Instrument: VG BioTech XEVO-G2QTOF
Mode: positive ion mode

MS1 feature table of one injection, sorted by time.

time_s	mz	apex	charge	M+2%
250	304.046	1.4e2	-	-
250	822.306	1.3e2	-	-
250	221.156	2.7e2	-	-
252	613.194	2.3e2	-	-
252	112.015	1.7e2	-	-
252	171.993	1.2e2	-	-
253	186.950	1.8e2	-	-
253	141.958	1.6e2	-	-
253	225.143	1.1e2	-	-
253	553.098	2.0e2	-	-
253	163.112	1.4e2	-	-
253	195.141	1.4e2	-	-
253	154.991	1.5e2	-	-
254	553.120	2.2e2	-	-
254	191.148	1.6e2	-	-
254	625.171	2.6e2	1	-
254	435.163	2.0e2	-	-
254	325.074	1.6e2	-	-
254	171.990	1.5e2	-	-
254	251.181	1.5e2	-	-
254	414.219	1.3e2	-	-
255	357.099	1.9e2	-	-
255	479.118	1.8e2	-	-
255	153.128	1.2e2	-	-
255	199.989	1.1e2	-	-
255	130.966	3.4e2	-	-
255	163.037	3.1e2	-	-
255	527.190	1.2e2	-	-
256	225.148	1.7e2	-	-
256	233.155	1.2e2	-	-
256	109.101	1.1e2	-	-
257	530.218	2.8e2	-	-
257	672.271	2.7e2	-	-
257	591.153	2.7e2	-	-
257	739.119	1.2e2	-	-
257	151.110	2.8e2	-	-
257	501.214	2.5e2	-	-
257	355.105	2.1e2	-	-
257	195.136	1.6e2	-	-
258	197.080	3.1e2	-	-
